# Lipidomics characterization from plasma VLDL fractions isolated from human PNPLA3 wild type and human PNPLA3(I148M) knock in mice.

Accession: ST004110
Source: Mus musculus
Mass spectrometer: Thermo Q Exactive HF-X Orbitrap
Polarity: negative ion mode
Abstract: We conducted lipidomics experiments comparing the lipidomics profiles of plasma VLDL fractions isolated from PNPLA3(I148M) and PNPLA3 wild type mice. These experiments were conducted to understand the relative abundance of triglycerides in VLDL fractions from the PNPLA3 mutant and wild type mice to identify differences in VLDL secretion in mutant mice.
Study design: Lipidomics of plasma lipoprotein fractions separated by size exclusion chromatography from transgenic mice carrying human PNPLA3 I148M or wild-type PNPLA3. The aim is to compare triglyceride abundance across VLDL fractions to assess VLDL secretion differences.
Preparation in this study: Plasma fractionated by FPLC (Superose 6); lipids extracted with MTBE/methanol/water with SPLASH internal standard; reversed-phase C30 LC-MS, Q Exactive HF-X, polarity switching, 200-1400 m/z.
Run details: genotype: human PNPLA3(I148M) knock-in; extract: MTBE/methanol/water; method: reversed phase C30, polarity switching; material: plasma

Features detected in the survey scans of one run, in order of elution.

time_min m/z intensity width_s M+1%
14.05 815.6026 1.2e5 9 -
14.05 248.8305 1.1e5 21 -
14.05 666.5108 1.1e5 25 -
14.05 847.5531 8.9e4 8 -
14.05 296.9820 7.5e4 10 -
14.07 249.9640 7.0e4 5 -
14.08 900.5710 1.3e5 6 -
14.09 219.0983 7.9e4 21 -
14.09 230.0413 7.6e4 63 -
14.09 511.4738 7.3e4 8 -
14.09 229.1307 7.2e4 5 -
14.11 472.9362 2.5e5 20 -
14.11 500.9065 2.1e5 51 -
14.11 556.8713 1.7e5 32 -
14.11 856.5994 9.4e4 9 -
14.11 244.1067 7.6e4 46 -
14.12 899.5696 2.2e5 9 -
14.12 688.9588 2.2e5 23 -
14.12 934.5362 2.1e5 11 -
14.12 725.5335 1.5e5 9 -
14.12 750.5453 1.1e5 10 -
14.12 534.8669 1.0e5 17 -
14.12 584.8411 1.0e5 16 -
14.12 503.9069 1.0e5 19 -
14.12 548.8831 9.9e4 17 -
14.12 341.1582 8.2e4 7 -
14.12 375.1521 8.1e4 8 -
14.12 454.9007 7.3e4 32 -
14.12 634.8809 7.0e4 6 -
14.14 201.1501 3.0e5 11 -
14.14 794.5497 2.9e5 10 43
14.14 1002.5228 1.1e5 10 -
14.14 590.8323 1.1e5 49 -
14.14 843.5933 9.7e4 16 -
14.14 236.1056 9.4e4 53 -
14.14 276.1039 8.5e4 8 -
14.14 955.5754 8.1e4 10 -
14.14 498.7849 8.0e4 14 -
14.14 422.9364 7.7e4 18 -
14.14 555.4985 7.2e4 10 -
14.15 456.8979 2.0e5 18 -
14.15 1008.5439 1.5e5 20 84
14.15 201.4008 1.4e5 10 -
14.15 804.1474 1.2e5 8 -
14.15 821.5679 1.2e5 12 -
14.15 471.9428 9.2e4 20 -
14.15 862.5371 9.2e4 10 -
14.15 1076.5285 8.1e4 17 -
14.15 371.1689 6.9e4 11 -
14.17 804.4896 3.3e5 11 -
14.17 244.1136 3.2e5 20 -
14.17 744.5549 3.0e5 9 63
14.17 887.5895 2.6e5 10 46
14.17 804.5070 2.4e5 9 -
14.17 201.3949 2.3e5 10 -
14.17 522.9103 1.4e5 17 -
14.17 690.9557 1.3e5 18 -
14.17 494.8529 1.3e5 42 -
14.17 469.9456 1.0e5 17 -
14.17 918.5574 8.8e4 10 -
14.17 315.0821 8.4e4 16 -
14.17 508.8689 8.2e4 19 -
14.18 505.9034 1.4e5 17 -
14.18 216.1178 1.1e5 52 -
14.18 434.9804 1.1e5 9 -
14.18 488.9491 9.2e4 6 -
14.18 243.1026 9.0e4 21 -
14.18 250.1597 8.3e4 90 -
14.18 249.2141 7.5e4 10 -
14.18 598.9221 7.3e4 12 -
14.18 303.1318 7.1e4 13 -
14.20 218.0780 1.1e5 53 -
14.20 935.5386 1.0e5 12 -
14.21 411.3850 1.3e5 47 -
14.21 202.9178 7.8e4 41 -
14.22 652.8289 1.1e5 37 -
14.22 553.8805 7.0e4 7 -
14.24 248.9447 2.9e5 25 -
14.24 562.8744 1.1e5 11 -
14.25 572.8877 3.0e5 127 -
14.25 622.8620 2.5e5 14 -
14.25 358.8993 1.3e5 31 -
14.25 311.1691 8.8e4 23 -
14.27 372.1140 2.6e5 12 -
14.27 296.9821 1.0e5 10 -
14.28 538.9266 1.9e5 32 -
14.28 794.6338 1.0e5 16 -
14.28 378.9188 9.9e4 12 -
14.28 413.0908 7.3e4 5 -
14.30 560.8763 2.6e5 10 -
14.30 540.9238 1.4e5 7 -
14.30 390.8711 1.1e5 5 -
14.30 858.5296 1.0e5 5 -
14.30 543.0277 9.9e4 24 -
14.30 249.9639 9.9e4 4 -
14.30 357.0640 8.4e4 6 -
14.30 850.5627 7.6e4 13 -
14.30 396.8915 7.1e4 9 -
14.31 248.9493 2.5e5 22 -
14.31 700.5301 1.4e5 7 54
